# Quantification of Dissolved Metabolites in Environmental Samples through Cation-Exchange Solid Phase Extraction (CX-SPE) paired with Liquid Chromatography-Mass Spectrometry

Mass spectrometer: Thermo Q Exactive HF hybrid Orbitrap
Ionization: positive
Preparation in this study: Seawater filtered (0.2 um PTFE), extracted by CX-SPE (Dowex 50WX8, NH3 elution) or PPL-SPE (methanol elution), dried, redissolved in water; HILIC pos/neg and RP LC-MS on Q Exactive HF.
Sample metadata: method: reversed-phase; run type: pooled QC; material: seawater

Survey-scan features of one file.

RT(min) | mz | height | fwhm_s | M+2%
11.50 | 331.285 | 9.5e4 | 3 | -
11.50 | 415.237 | 8.3e4 | 3 | -
11.50 | 336.326 | 4.7e4 | 4 | -
11.53 | 94.546 | 1.1e5 | 8 | -
11.53 | 466.411 | 5.8e4 | 4 | -
11.54 | 111.021 | 3.8e5 | 7 | -
11.55 | 280.264 | 6.7e4 | 4 | -
11.56 | 247.013 | 5.8e4 | 326 | -
11.58 | 386.125 | 6.5e4 | 3 | -
11.58 | 317.940 | 4.7e4 | 39 | -
11.58 | 154.005 | 4.5e4 | 139 | -
11.59 | 102.092 | 1.6e5 | 6 | -
11.59 | 304.691 | 5.3e4 | 39 | -
11.59 | 256.264 | 3.6e5 | 3 | -
11.59 | 95.044 | 1.7e5 | 382 | -
11.60 | 95.050 | 1.9e5 | 3 | -
11.62 | 102.092 | 1.5e5 | 1 | -
11.62 | 336.326 | 8.9e4 | 4 | -
11.63 | 94.546 | 1.1e5 | 4 | -
11.64 | 285.222 | 2.7e5 | 7 | -
11.64 | 102.092 | 1.4e5 | 1 | -
11.65 | 222.550 | 5.8e4 | 6 | -
11.65 | 340.300 | 5.4e4 | 32 | -
11.66 | 123.551 | 1.1e5 | 283 | -
11.67 | 102.092 | 1.8e5 | 3 | -
11.69 | 116.015 | 1.3e5 | 229 | -
11.70 | 270.279 | 3.7e5 | 3 | -
11.70 | 256.264 | 2.9e5 | 3 | -
11.71 | 95.050 | 1.8e5 | 7 | -
11.71 | 222.551 | 5.4e4 | 9 | -
11.72 | 296.971 | 2.5e5 | 383 | -
11.72 | 282.279 | 8.2e4 | 3 | -
11.72 | 188.564 | 3.1e5 | 18 | -
11.72 | 123.545 | 1.5e5 | 223 | -
11.73 | 324.843 | 5.5e4 | 8 | -
11.74 | 114.017 | 3.0e5 | 377 | -
11.74 | 305.248 | 1.5e5 | 4 | -
11.75 | 94.546 | 1.4e5 | 3 | -
11.76 | 111.021 | 3.6e5 | 3 | -
11.76 | 441.242 | 4.5e4 | 7 | -
11.77 | 124.041 | 9.5e4 | 20 | -
11.78 | 102.092 | 1.7e5 | 13 | -
11.78 | 476.280 | 6.9e4 | 7 | -
11.79 | 480.158 | 3.3e5 | 3 | 25
11.79 | 463.131 | 3.3e5 | 3 | 22
11.79 | 485.113 | 1.6e5 | 2 | 23
11.79 | 371.102 | 9.1e4 | 2 | -
11.80 | 508.189 | 1.3e5 | 3 | -
11.80 | 445.121 | 1.1e5 | 3 | -
11.80 | 297.083 | 1.1e5 | 2 | -
11.80 | 223.064 | 1.0e5 | 3 | -
11.80 | 111.021 | 3.5e5 | 2 | -
11.82 | 222.649 | 5.1e4 | 3 | -
11.83 | 283.263 | 3.9e5 | 3 | -
11.83 | 265.253 | 8.6e4 | 3 | -
11.84 | 420.290 | 8.2e4 | 3 | -
11.84 | 102.041 | 6.6e4 | 5 | -
11.84 | 111.021 | 4.0e5 | 9 | -
11.89 | 171.138 | 2.6e5 | 3 | -
11.89 | 448.364 | 1.8e5 | 3 | -
11.89 | 403.306 | 1.8e5 | 3 | -
11.91 | 222.552 | 5.5e4 | 8 | -
11.92 | 124.041 | 9.1e4 | 4 | -
11.92 | 209.077 | 1.3e5 | 45 | -
11.92 | 101.980 | 5.1e4 | 7 | -
11.93 | 282.279 | 3.1e5 | 4 | -
11.95 | 95.050 | 1.7e5 | 16 | -
11.95 | 188.564 | 2.9e5 | 5 | -
11.96 | 352.321 | 1.5e5 | 3 | -
11.97 | 200.008 | 2.7e5 | 471 | -
11.97 | 270.279 | 1.2e5 | 5 | -
11.98 | 124.041 | 8.1e4 | 6 | -
11.99 | 326.306 | 6.2e4 | 4 | -
12.01 | 377.248 | 1.6e5 | 3 | -
12.01 | 383.265 | 1.3e5 | 3 | -
12.01 | 409.264 | 4.5e4 | 3 | -
12.02 | 353.121 | 8.6e4 | 3 | -
12.05 | 423.243 | 8.5e4 | 3 | -
12.05 | 162.547 | 7.2e4 | 9 | -
12.05 | 452.278 | 5.3e4 | 5 | -
12.07 | 451.275 | 1.7e5 | 5 | -
12.08 | 354.316 | 5.5e4 | 27 | -
12.09 | 124.041 | 9.0e4 | 3 | -
12.09 | 130.522 | 7.1e4 | 173 | -
12.10 | 102.092 | 1.6e5 | 16 | -
12.10 | 356.316 | 1.1e5 | 3 | -
12.10 | 94.546 | 1.1e5 | 24 | -
12.11 | 95.050 | 1.5e5 | 7 | -
12.11 | 216.097 | 1.1e5 | 173 | -
12.11 | 167.549 | 1.0e5 | 89 | -
12.11 | 240.162 | 3.0e5 | 3 | -
12.11 | 359.316 | 1.2e5 | 4 | -
12.11 | 443.268 | 8.9e4 | 3 | -
12.11 | 341.305 | 4.7e4 | 3 | -
12.12 | 260.675 | 3.5e5 | 3 | -
12.12 | 367.246 | 5.4e4 | 3 | -
12.13 | 124.041 | 7.4e4 | 4 | -
12.17 | 479.096 | 1.2e5 | 10 | -
12.17 | 188.564 | 2.6e5 | 9 | -
12.18 | 308.295 | 1.0e5 | 5 | -
12.18 | 307.911 | 8.3e4 | 191 | -
12.21 | 188.564 | 2.4e5 | 1 | -
12.21 | 354.337 | 1.4e5 | 6 | -
12.21 | 336.326 | 5.7e4 | 4 | -
12.23 | 377.229 | 6.9e4 | 2 | -
12.23 | 366.316 | 4.9e4 | 29 | -
12.23 | 527.403 | 4.7e4 | 3 | -
12.23 | 380.295 | 5.0e4 | 3 | -
12.24 | 188.563 | 2.8e5 | 3 | -
12.24 | 384.326 | 1.1e5 | 3 | -
12.25 | 520.312 | 5.8e4 | 6 | -
12.25 | 505.390 | 5.2e4 | 3 | -
12.25 | 263.612 | 8.4e4 | 3 | -
12.26 | 271.275 | 3.8e5 | 3 | -
12.26 | 483.377 | 5.3e4 | 3 | -
12.27 | 427.369 | 1.4e5 | 3 | -
12.27 | 423.243 | 1.2e5 | 3 | -
12.27 | 124.041 | 8.1e4 | 18 | -
12.27 | 505.322 | 6.3e4 | 3 | -
12.27 | 428.199 | 6.3e4 | 2 | -
12.27 | 445.319 | 4.7e4 | 2 | -
12.27 | 226.053 | 4.6e4 | 45 | -
12.29 | 479.096 | 2.1e5 | 5 | 17
12.29 | 222.553 | 5.5e4 | 18 | -
12.31 | 188.564 | 2.8e5 | 3 | -
12.31 | 101.980 | 5.2e4 | 6 | -
12.32 | 95.050 | 1.7e5 | 22 | -
12.32 | 91.030 | 1.6e5 | 69 | -
12.33 | 102.092 | 1.7e5 | 8 | -
12.38 | 310.311 | 4.2e5 | 3 | -
12.38 | 368.331 | 4.8e4 | 31 | -
12.39 | 102.041 | 7.3e4 | 6 | -
12.41 | 209.077 | 1.0e5 | 7 | -
12.41 | 199.014 | 6.4e4 | 275 | -
12.41 | 222.554 | 4.9e4 | 3 | -
12.43 | 196.017 | 3.6e5 | 399 | -
12.44 | 102.092 | 1.6e5 | 2 | -
12.45 | 91.030 | 1.2e5 | 7 | -
12.48 | 102.092 | 1.5e5 | 4 | -
12.50 | 462.343 | 7.7e4 | 3 | -
12.51 | 188.563 | 2.5e5 | 5 | -
12.51 | 334.311 | 7.4e4 | 4 | -
12.51 | 467.299 | 4.8e4 | 4 | -
12.52 | 371.102 | 1.3e5 | 3 | -
12.52 | 554.177 | 4.2e5 | 3 | 25
12.52 | 110.522 | 3.6e5 | 383 | -
12.52 | 559.132 | 4.8e4 | 3 | -
12.53 | 582.208 | 5.8e4 | 3 | -
12.53 | 596.474 | 4.6e4 | 3 | -
12.53 | 236.172 | 7.3e4 | 3 | -
12.53 | 215.659 | 4.7e4 | 3 | -
12.55 | 94.546 | 1.2e5 | 6 | -
12.56 | 188.563 | 2.6e5 | 3 | -
12.58 | 94.547 | 1.1e5 | 9 | -
12.58 | 209.077 | 1.0e5 | 29 | -
12.58 | 102.027 | 7.4e4 | 3 | -
12.58 | 552.448 | 7.2e4 | 3 | -
12.59 | 405.279 | 1.2e5 | 3 | -
12.59 | 209.154 | 8.1e4 | 4 | -
12.59 | 226.180 | 1.8e5 | 4 | -
12.59 | 431.385 | 1.4e5 | 3 | -
12.59 | 411.296 | 9.0e4 | 3 | -
12.59 | 222.554 | 5.7e4 | 3 | -
12.60 | 102.092 | 1.5e5 | 11 | -
12.60 | 408.309 | 5.5e4 | 3 | -
12.61 | 124.041 | 8.6e4 | 18 | -
12.62 | 384.326 | 4.0e5 | 3 | -
12.62 | 298.311 | 1.1e5 | 5 | -
12.63 | 188.563 | 2.8e5 | 2 | -
12.64 | 213.011 | 4.9e4 | 68 | -
12.64 | 508.421 | 1.4e5 | 3 | -
12.65 | 94.547 | 9.1e4 | 7 | -
12.65 | 476.322 | 6.0e4 | 3 | -
12.67 | 324.326 | 7.6e4 | 3 | -
12.68 | 297.279 | 7.0e4 | 3 | -
12.68 | 222.553 | 5.2e4 | 8 | -
12.68 | 360.311 | 4.5e4 | 2 | -
12.69 | 395.277 | 3.2e5 | 3 | -
12.69 | 188.563 | 2.4e5 | 5 | -
12.70 | 373.295 | 5.1e4 | 2 | -
12.70 | 390.322 | 7.1e4 | 3 | -
12.70 | 283.263 | 6.2e4 | 4 | -
12.71 | 95.050 | 1.3e5 | 7 | -
12.71 | 247.151 | 4.7e4 | 3 | -
12.71 | 95.086 | 4.5e4 | 7 | -
12.72 | 226.180 | 2.5e5 | 4 | -
12.72 | 431.385 | 2.1e5 | 3 | -
12.72 | 464.395 | 2.0e5 | 3 | -
12.72 | 408.309 | 9.5e4 | 3 | -
12.72 | 209.154 | 8.4e4 | 4 | -
12.72 | 198.185 | 7.2e4 | 3 | -
12.72 | 173.133 | 5.8e4 | 3 | -
12.72 | 244.191 | 2.7e5 | 3 | -
12.72 | 339.345 | 2.0e5 | 15 | -
12.72 | 384.347 | 1.1e5 | 3 | -
12.72 | 222.555 | 5.5e4 | 14 | -
12.73 | 578.463 | 4.5e4 | 2 | -
12.75 | 326.378 | 9.6e4 | 10 | -
12.75 | 410.363 | 8.7e4 | 3 | -
12.75 | 125.045 | 7.4e4 | 50 | -
